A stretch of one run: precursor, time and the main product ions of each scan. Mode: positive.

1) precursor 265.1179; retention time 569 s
{"msms": {"136.1208": 54,"147.1027": 115,"207.1956": 24,"219.1072": 110,"220.1476": 29,"223.0392": 49,"237.0522": 65,"247.2578": 1000}}

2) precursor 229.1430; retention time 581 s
{"msms": {"101.1253": 32,"111.1221": 57,"129.1042": 346,"141.1523": 39,"147.0821": 382,"181.2098": 23,"187.1444": 27,"193.1528": 112,"197.1501": 51,"201.1541": 24,"211.1696": 1000,"214.2184": 21}}

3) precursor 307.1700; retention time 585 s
{"msms": {"151.1728": 38,"163.0950": 39,"165.1555": 36,"177.2105": 30,"185.1663": 28,"195.1418": 32,"215.2675": 25,"237.1911": 36,"247.2513": 63,"248.1629": 131,"251.3107": 23,"257.2900": 73,"261.2435": 47,"262.2448": 32,"263.2021": 119,"271.2634": 27,"275.1237": 1000,"279.1878": 43,"288.2069": 73,"289.2221": 268,"290.1352": 24,"293.1035": 39}}

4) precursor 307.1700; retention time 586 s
{"msms": {"119.1375": 45,"151.1627": 30,"163.1870": 42,"165.1738": 33,"195.0293": 27,"199.0530": 60,"205.2390": 26,"215.2608": 23,"237.2306": 43,"247.2271": 65,"248.1419": 125,"251.2081": 24,"257.2538": 78,"261.2159": 36,"263.1205": 165,"271.2760": 33,"275.1314": 1000,"277.2150": 38,"279.2581": 28,"288.2530": 60,"289.3061": 286,"292.8897": 43}}

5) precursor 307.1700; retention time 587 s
{"msms": {"119.0915": 44,"151.1096": 53,"163.0834": 57,"165.1405": 52,"177.1923": 31,"181.0925": 31,"195.1068": 42,"199.0007": 316,"223.1119": 30,"229.2795": 42,"237.2281": 75,"247.2465": 76,"248.1665": 154,"251.2281": 36,"257.2324": 80,"261.3300": 73,"263.1389": 196,"275.1609": 1000,"277.1029": 29,"279.1627": 33,"288.3479": 55,"289.2477": 303}}

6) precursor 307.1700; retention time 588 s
{"msms": {"151.1313": 47,"163.1853": 40,"177.0393": 46,"181.0872": 71,"185.0888": 38,"195.0903": 34,"199.0162": 537,"229.2506": 31,"237.2560": 56,"239.2072": 28,"247.2766": 61,"248.1501": 101,"251.2501": 38,"257.2614": 71,"261.1520": 56,"262.2611": 26,"263.1533": 224,"271.3221": 32,"275.1608": 1000,"279.2792": 37,"288.3594": 47,"289.2815": 264}}

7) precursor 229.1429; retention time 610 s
{"msms": {"83.0918": 42,"101.1196": 27,"129.1032": 290,"141.1210": 43,"147.0878": 407,"185.0231": 22,"187.1079": 60,"193.2141": 106,"197.1523": 63,"201.1819": 23,"202.1055": 40,"211.1523": 1000}}

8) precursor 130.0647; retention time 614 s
{"msms": {"58.0897": 21,"72.0322": 23,"74.0680": 646,"84.0757": 1000,"85.9638": 154,"86.9426": 634,"95.0434": 23,"97.0358": 30,"100.0910": 56,"100.9486": 59,"102.0545": 503,"103.1212": 195,"113.1467": 144}}

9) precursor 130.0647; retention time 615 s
{"msms": {"74.0955": 960,"83.1183": 27,"84.0738": 1000,"85.1216": 168,"86.0947": 280,"86.9700": 909,"97.0985": 86,"99.1100": 90,"100.0848": 61,"101.0840": 84,"102.0919": 466,"112.1211": 278}}

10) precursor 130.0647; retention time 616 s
{"msms": {"70.0830": 35,"74.0725": 1000,"84.1013": 816,"85.0681": 105,"86.0264": 169,"86.9934": 605,"98.0528": 59,"98.9892": 100,"100.0310": 48,"101.1216": 115,"102.1391": 282,"103.1315": 103}}

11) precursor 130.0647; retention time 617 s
{"msms": {"70.0905": 46,"71.0409": 24,"74.0548": 974,"84.0978": 1000,"85.0493": 143,"86.0840": 223,"86.9654": 715,"97.0464": 25,"99.1342": 111,"100.9590": 70,"102.0815": 492,"103.1379": 89,"115.1416": 33,"116.0791": 46}}

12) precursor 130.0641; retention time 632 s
{"msms": {"60.0201": 31,"70.0458": 44,"74.1078": 280,"84.0861": 1000,"85.0955": 99,"86.0886": 154,"87.0606": 459,"88.0550": 149,"91.1261": 47,"97.0688": 21,"98.0979": 144,"99.0683": 63,"99.9626": 20,"101.0557": 37,"102.0235": 329,"110.9045": 45,"112.0518": 276}}

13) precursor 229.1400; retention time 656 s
{"msms": {"111.1153": 66,"129.0911": 318,"147.0725": 417,"159.2076": 30,"169.1366": 36,"173.2202": 43,"179.1544": 21,"193.2058": 84,"194.1806": 38,"197.1165": 83,"200.1557": 23,"201.2448": 108,"211.1737": 1000,"212.1670": 52,"214.1413": 41,"215.2380": 34}}

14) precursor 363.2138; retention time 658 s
{"msms": {"121.1272": 112,"147.1443": 39,"223.2101": 46,"225.2068": 45,"239.2067": 38,"241.2341": 73,"249.2302": 87,"251.2485": 78,"263.2680": 47,"267.2813": 289,"269.2751": 144,"279.2749": 75,"281.2802": 156,"285.2598": 52,"291.2706": 161,"297.2832": 212,"299.3120": 57,"309.2996": 592,"315.2664": 78,"327.3221": 1000,"335.3142": 49,"345.2595": 618}}

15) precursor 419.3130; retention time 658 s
{"msms": {"127.1192": 402,"149.0039": 185,"166.9650": 31,"208.2116": 37,"266.2568": 26,"275.1205": 1000,"275.7792": 30,"293.2088": 364,"308.3150": 24,"345.2531": 21,"359.3875": 22,"362.3294": 22,"373.3248": 37,"374.2413": 24,"375.3378": 47,"383.2449": 34,"387.2657": 48,"391.2253": 85,"400.3789": 23,"401.3148": 229,"402.3497": 44}}

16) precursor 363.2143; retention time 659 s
{"msms": {"121.1367": 106,"147.1469": 44,"209.1840": 40,"223.2010": 62,"225.1973": 42,"241.2298": 89,"249.1982": 82,"251.2254": 78,"263.2087": 46,"267.2674": 261,"269.2768": 159,"279.3092": 82,"281.2641": 159,"285.3022": 56,"291.2620": 164,"297.2928": 220,"299.2784": 63,"300.3728": 46,"309.2808": 562,"315.3002": 81,"327.3125": 1000,"345.2843": 535}}

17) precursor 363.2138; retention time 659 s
{"msms": {"121.1140": 106,"209.1971": 39,"223.2091": 59,"239.2158": 49,"241.2429": 94,"249.2671": 99,"251.2370": 75,"263.2528": 37,"267.2708": 267,"269.2754": 145,"279.2894": 73,"281.2782": 147,"285.2953": 43,"291.2962": 183,"297.3241": 217,"299.2852": 71,"309.3054": 630,"315.2885": 80,"327.3190": 1000,"328.0303": 40,"335.2793": 41,"345.3222": 563}}

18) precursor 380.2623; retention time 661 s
{"msms": {"121.0477": 26,"135.0387": 23,"139.0655": 76,"153.0695": 47,"167.0618": 207,"181.0627": 91,"209.1318": 187,"210.0969": 1000,"279.2396": 175,"280.2371": 255,"336.3318": 23,"361.3830": 22,"362.3633": 29}}

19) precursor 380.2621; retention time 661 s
{"msms": {"120.9890": 27,"135.0411": 25,"138.9850": 64,"153.0011": 55,"167.0164": 169,"181.0152": 92,"209.0373": 204,"210.0387": 1000,"279.2003": 152,"280.1737": 204,"336.2656": 25,"362.3123": 24}}

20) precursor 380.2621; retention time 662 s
{"msms": {"121.0553": 24,"135.0460": 21,"139.0040": 65,"153.0381": 47,"167.0606": 167,"181.0320": 96,"209.0909": 228,"210.0885": 1000,"279.2359": 146,"280.2444": 198,"362.3103": 22}}

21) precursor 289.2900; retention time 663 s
{"msms": {"88.1227": 249,"89.1008": 41,"106.1373": 1000,"107.1253": 122}}

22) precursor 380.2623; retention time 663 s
{"msms": {"121.1282": 26,"135.0617": 22,"139.0228": 66,"153.0448": 46,"167.0752": 184,"181.0960": 100,"209.1181": 219,"210.0922": 1000,"279.2668": 157,"280.2596": 200,"336.3017": 23,"362.3714": 27}}

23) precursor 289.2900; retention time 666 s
{"msms": {"107.1399": 1000,"224.9658": 21,"227.2719": 96,"232.2008": 51,"233.1676": 23,"246.3072": 24,"285.1605": 34}}

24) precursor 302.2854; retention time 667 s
{"msms": {"90.0978": 25,"103.1067": 30,"104.1214": 120,"115.1233": 28,"129.1702": 31,"131.1453": 48,"132.1378": 387,"141.1660": 37,"150.1465": 35,"155.1636": 51,"158.1795": 27,"159.1943": 31,"173.1616": 120,"176.1865": 23,"183.1685": 201,"201.1901": 1000,"202.1548": 348,"219.1376": 35,"220.2029": 38,"228.2681": 78,"246.2944": 165,"285.2668": 399}}

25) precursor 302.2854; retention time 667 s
{"msms": {"90.0470": 20,"103.1167": 23,"104.1197": 126,"115.0740": 32,"129.0741": 22,"131.1369": 45,"132.1078": 395,"150.0616": 31,"158.1729": 24,"159.1030": 30,"173.1195": 119,"183.1698": 206,"201.1519": 1000,"202.1457": 347,"219.1458": 34,"220.1622": 39,"228.2152": 91,"246.2662": 169,"285.2388": 301}}

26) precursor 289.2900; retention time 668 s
{"msms": {"89.1121": 26,"106.1443": 1000,"107.1252": 70}}

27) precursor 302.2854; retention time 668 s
{"msms": {"90.0961": 27,"99.1230": 23,"103.1405": 43,"104.1143": 141,"115.1425": 32,"131.1335": 65,"132.1337": 441,"141.1515": 44,"150.1494": 41,"155.1425": 46,"158.1687": 42,"159.1905": 31,"173.1373": 124,"183.1882": 203,"201.1820": 1000,"202.1750": 412,"219.1415": 39,"220.2122": 50,"228.2621": 92,"246.3113": 177,"285.2222": 190}}

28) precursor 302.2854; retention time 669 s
{"msms": {"90.0777": 31,"103.0860": 79,"104.1183": 227,"116.1590": 22,"131.1251": 137,"132.1052": 627,"141.1270": 35,"150.1780": 59,"155.1275": 44,"157.1820": 24,"158.1761": 99,"159.1250": 37,"173.1504": 119,"176.1646": 76,"183.1538": 230,"201.1663": 1000,"202.1675": 418,"219.1273": 32,"220.2521": 37,"228.2623": 81,"246.2815": 160,"285.2792": 88}}

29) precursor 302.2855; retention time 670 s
{"msms": {"90.0698": 31,"103.0838": 127,"104.0782": 261,"115.0942": 32,"129.1059": 29,"131.1264": 213,"132.0947": 857,"141.0722": 43,"150.0869": 84,"155.1067": 47,"158.1607": 125,"159.1304": 42,"173.1289": 127,"176.1908": 87,"183.1199": 202,"201.1442": 1000,"202.1436": 439,"219.1503": 32,"220.1744": 50,"228.2311": 93,"246.2554": 141,"285.2438": 82}}

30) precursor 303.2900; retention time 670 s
{"msms": {"90.1078": 33,"104.1262": 327,"116.1389": 32,"131.1578": 250,"132.1241": 1000,"133.1083": 131,"141.1355": 28,"150.1135": 82,"155.1465": 32,"158.1410": 153,"159.1387": 46,"173.1566": 87,"176.1606": 109,"183.1622": 144,"184.1313": 64,"201.1437": 708,"202.1298": 505,"203.1583": 79,"220.2251": 37,"228.2627": 65,"246.2954": 111,"247.2602": 43}}

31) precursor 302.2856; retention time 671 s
{"msms": {"90.0564": 32,"103.0885": 125,"104.0611": 312,"115.1550": 27,"131.0951": 246,"132.1014": 946,"141.0902": 34,"150.1606": 101,"155.1031": 39,"158.1264": 147,"159.1718": 35,"170.2104": 30,"173.1324": 113,"176.1211": 94,"183.1244": 204,"201.1302": 1000,"202.1224": 445,"219.1562": 41,"220.1646": 50,"228.1910": 97,"246.2725": 174,"285.2567": 72}}

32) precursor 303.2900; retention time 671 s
{"msms": {"132.1739": 1000,"133.1528": 124,"141.1608": 28,"150.1597": 79,"159.1936": 53,"173.2178": 96,"176.2216": 116,"177.1690": 22,"183.2228": 146,"184.2203": 54,"201.2079": 702,"202.1882": 495,"203.1790": 71,"219.2133": 21,"220.2464": 36,"228.2814": 63,"247.3080": 35}}

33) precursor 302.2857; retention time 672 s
{"msms": {"90.0466": 34,"103.1002": 126,"104.0931": 296,"115.1064": 29,"116.1197": 24,"129.1252": 30,"131.1207": 242,"132.1169": 979,"141.1879": 45,"150.0961": 90,"155.1894": 60,"158.1302": 154,"159.1363": 35,"173.1396": 134,"176.1869": 104,"183.1769": 198,"201.1268": 1000,"202.1304": 447,"219.1518": 49,"220.1801": 47,"246.2371": 165,"285.2576": 89}}

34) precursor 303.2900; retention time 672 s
{"msms": {"105.1393": 51,"115.1447": 26,"132.1621": 1000,"133.1302": 144,"141.1741": 25,"150.1371": 77,"155.1750": 36,"158.1684": 157,"159.1919": 61,"173.1599": 82,"174.2052": 32,"176.1773": 98,"177.1926": 29,"183.1993": 143,"184.1746": 68,"201.1867": 649,"202.1762": 511,"203.1783": 96,"220.2402": 44,"228.2852": 55,"229.2759": 29,"247.2838": 51}}

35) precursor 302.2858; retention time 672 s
{"msms": {"90.1254": 33,"103.1027": 138,"104.0914": 313,"115.0918": 45,"131.1099": 219,"132.0872": 894,"141.1347": 37,"150.0945": 72,"155.1570": 50,"158.1451": 147,"159.1729": 33,"170.1830": 27,"173.1456": 119,"176.1610": 111,"183.1489": 203,"201.1501": 1000,"202.1537": 439,"219.1127": 27,"220.1982": 47,"228.2574": 94,"246.2576": 164,"285.2954": 78}}

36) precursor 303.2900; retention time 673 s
{"msms": {"90.1269": 36,"105.1323": 39,"122.1507": 21,"132.1611": 1000,"133.0947": 121,"141.1841": 29,"150.1274": 88,"155.1735": 36,"158.1840": 149,"159.1734": 52,"173.1558": 87,"176.1877": 113,"183.2081": 147,"184.1809": 64,"201.1873": 655,"202.1765": 460,"203.1776": 58,"219.1615": 25,"220.2287": 39,"228.2530": 67,"246.2924": 122,"247.2864": 34}}

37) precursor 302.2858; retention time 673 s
{"msms": {"90.0999": 46,"103.1322": 124,"104.1425": 325,"115.1010": 43,"129.1404": 29,"131.1469": 231,"132.1311": 928,"150.1482": 79,"155.1491": 52,"157.1452": 24,"158.1614": 151,"170.2085": 35,"173.2062": 134,"176.1712": 112,"183.1817": 193,"201.2079": 1000,"202.2146": 479,"219.1951": 26,"220.2289": 49,"228.2884": 102,"246.3059": 161,"285.3134": 74}}

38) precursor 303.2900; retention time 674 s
{"msms": {"105.1225": 33,"131.1692": 245,"132.1386": 1000,"133.1023": 116,"141.1662": 26,"150.1266": 81,"155.1606": 36,"158.2016": 161,"159.1511": 52,"173.1813": 91,"176.1960": 116,"183.1773": 144,"184.1365": 46,"201.1855": 676,"202.1563": 452,"203.1717": 67,"219.1689": 26,"220.2078": 37,"228.2447": 62,"247.2954": 34,"258.3167": 28}}

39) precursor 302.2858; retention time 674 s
{"msms": {"103.1272": 122,"104.0942": 287,"115.1088": 37,"131.1174": 223,"132.1029": 928,"141.1294": 39,"150.1293": 91,"155.1042": 49,"158.1666": 145,"159.1247": 32,"173.1309": 130,"176.1448": 107,"183.1351": 209,"184.1491": 29,"201.1614": 1000,"202.1686": 430,"219.1502": 30,"220.1878": 46,"228.2499": 91,"246.2957": 186,"284.3368": 54,"285.2795": 69}}

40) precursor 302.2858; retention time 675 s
{"msms": {"90.0606": 42,"103.0924": 128,"104.1093": 324,"115.0912": 34,"131.1400": 238,"132.0984": 971,"141.1008": 31,"150.1027": 86,"155.1093": 51,"158.1596": 154,"159.2049": 30,"170.1967": 33,"173.1369": 128,"176.1582": 111,"183.1446": 227,"201.1563": 1000,"202.1447": 445,"219.1371": 35,"220.1783": 57,"228.2501": 109,"246.2683": 176,"284.3520": 68}}

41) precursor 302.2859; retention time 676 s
{"msms": {"90.0821": 37,"103.1301": 125,"104.0885": 312,"115.1250": 33,"131.1393": 253,"132.1279": 1000,"141.1590": 26,"150.1491": 81,"155.1312": 45,"158.1731": 165,"170.2105": 29,"173.1506": 118,"176.1620": 128,"183.1848": 210,"201.1758": 918,"202.1626": 385,"219.1953": 37,"220.2713": 43,"228.2275": 85,"246.2695": 182,"285.2642": 42}}

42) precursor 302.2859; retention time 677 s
{"msms": {"103.0895": 140,"104.0841": 342,"115.1200": 26,"116.0722": 26,"131.1323": 267,"132.0773": 1000,"150.0797": 95,"155.0812": 30,"158.1479": 147,"159.1707": 33,"170.1709": 43,"173.1318": 132,"176.1952": 122,"183.1586": 160,"201.1287": 855,"202.1387": 402,"219.0938": 27,"220.1777": 52,"228.2208": 77,"246.2801": 156,"284.3266": 57,"285.2149": 28}}

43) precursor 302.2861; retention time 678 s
{"msms": {"90.0718": 33,"103.0953": 136,"104.0652": 342,"115.1018": 26,"116.1198": 27,"131.0894": 270,"132.1044": 1000,"150.1081": 90,"155.1255": 45,"157.1418": 24,"158.1228": 180,"159.1003": 31,"173.0928": 92,"176.0965": 131,"183.1320": 178,"201.1334": 765,"202.1259": 395,"220.2155": 36,"228.1907": 88,"246.2352": 131,"258.2409": 38,"285.2732": 26}}

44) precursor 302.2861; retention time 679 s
{"msms": {"103.1218": 123,"104.1262": 348,"115.1244": 29,"116.1086": 24,"131.1405": 251,"132.1458": 1000,"141.1414": 35,"150.1248": 74,"158.1670": 155,"159.1395": 27,"170.1762": 29,"173.1548": 99,"176.1904": 129,"183.1599": 188,"201.1653": 822,"202.1841": 372,"214.2281": 31,"219.2033": 39,"220.2796": 41,"228.2655": 70,"246.2649": 147,"285.3167": 41}}

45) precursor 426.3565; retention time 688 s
{"msms": {"144.1668": 54,"153.1591": 65,"157.0927": 129,"167.2079": 72,"181.2284": 78,"191.2408": 61,"195.1974": 77,"199.2137": 24,"209.2545": 71,"213.2108": 44,"227.2065": 109,"241.2432": 152,"255.2718": 251,"269.3025": 307,"283.3468": 395,"297.3614": 330,"311.3390": 288,"366.2296": 26,"367.4232": 1000,"394.4837": 23,"408.4743": 57}}

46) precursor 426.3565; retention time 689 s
{"msms": {"135.1432": 69,"149.1464": 84,"153.1524": 54,"157.0834": 113,"163.1221": 59,"167.1680": 76,"177.1873": 72,"181.1416": 66,"191.1997": 56,"195.1237": 66,"227.1563": 107,"241.1892": 131,"247.3093": 329,"255.2467": 226,"265.3249": 488,"269.2142": 288,"283.2664": 361,"297.2758": 293,"311.3333": 265,"325.3469": 105,"367.3589": 1000,"408.3707": 62}}

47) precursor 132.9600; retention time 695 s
{"msms": {"87.1072": 66,"88.9912": 1000,"89.9790": 40,"101.0407": 440,"105.1080": 161}}

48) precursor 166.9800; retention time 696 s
{"msms": {"111.1115": 23,"123.1560": 43,"134.9733": 1000,"137.0168": 43,"139.1187": 39,"149.1041": 204}}

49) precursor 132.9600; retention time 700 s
{"msms": {"87.0266": 58,"88.0969": 22,"88.9404": 1000,"89.9866": 27,"101.0185": 312,"105.0436": 116,"119.0112": 23}}

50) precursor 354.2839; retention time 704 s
{"msms": {"103.1072": 1000,"175.0740": 857,"337.1969": 257}}

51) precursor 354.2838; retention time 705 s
{"msms": {"103.1131": 1000,"175.0970": 865,"336.4131": 29,"337.2862": 234}}

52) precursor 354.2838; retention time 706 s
{"msms": {"103.1374": 1000,"175.1219": 895,"337.2258": 254}}

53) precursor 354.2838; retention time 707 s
{"msms": {"103.0882": 993,"175.1312": 1000,"337.3365": 245}}

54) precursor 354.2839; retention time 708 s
{"msms": {"103.1363": 1000,"175.1393": 848,"337.2473": 267}}

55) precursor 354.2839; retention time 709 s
{"msms": {"175.1281": 1000,"337.2509": 259}}

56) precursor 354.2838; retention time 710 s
{"msms": {"103.1234": 1000,"175.0971": 871,"336.7091": 48,"337.3749": 224}}

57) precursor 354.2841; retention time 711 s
{"msms": {"103.0923": 1000,"175.1134": 892,"337.3407": 224}}

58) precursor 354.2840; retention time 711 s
{"msms": {"103.1322": 1000,"175.1264": 967,"337.2325": 296}}

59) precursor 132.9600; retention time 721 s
{"msms": {"88.9478": 1000,"89.9814": 26,"101.0263": 643,"105.0980": 22}}

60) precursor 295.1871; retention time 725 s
{"msms": {"183.0538": 520,"219.0177": 40,"221.2350": 28,"225.1187": 30,"232.8839": 1000,"234.0218": 40,"238.2614": 88,"245.2755": 47,"249.2488": 50,"250.2180": 54,"251.1260": 125,"252.1963": 98,"253.2855": 43,"259.2454": 47,"263.1810": 416,"264.1826": 103,"265.1408": 161,"266.2307": 31,"267.1680": 81,"277.2855": 478,"279.2516": 43,"280.1891": 59}}

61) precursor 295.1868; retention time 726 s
{"msms": {"171.2212": 33,"183.0344": 386,"218.9977": 40,"231.2816": 28,"232.8935": 1000,"233.7724": 45,"237.2816": 32,"238.1800": 65,"245.2782": 53,"249.2754": 28,"251.2042": 96,"252.1307": 56,"253.2818": 54,"254.1950": 58,"259.2154": 39,"264.2250": 84,"265.2155": 144,"266.2664": 37,"267.2245": 71,"277.2806": 403,"279.3389": 28,"280.2923": 52}}

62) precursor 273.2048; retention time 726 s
{"msms": {"111.0922": 35,"129.0641": 71,"143.0754": 791,"161.0735": 1000,"215.1987": 34,"227.1049": 33,"228.1644": 40,"229.1794": 34,"230.2045": 57,"241.1574": 155,"255.2507": 20,"264.7508": 21}}

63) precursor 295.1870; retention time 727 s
{"msms": {"171.1565": 26,"183.0625": 406,"199.2215": 36,"218.9204": 34,"232.9340": 1000,"233.8946": 58,"235.1526": 36,"237.2435": 39,"245.2472": 66,"251.1101": 93,"252.1583": 54,"254.2666": 29,"259.3206": 29,"263.2770": 261,"264.2678": 91,"265.2183": 132,"267.1898": 60,"277.3210": 360,"278.2597": 26,"279.1915": 47,"280.2268": 81,"281.3243": 35}}

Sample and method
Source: Homo sapiens
Acquired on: LTQ Orbitrap Velos (Thermo Scientific)
This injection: material: maternal plasma
Data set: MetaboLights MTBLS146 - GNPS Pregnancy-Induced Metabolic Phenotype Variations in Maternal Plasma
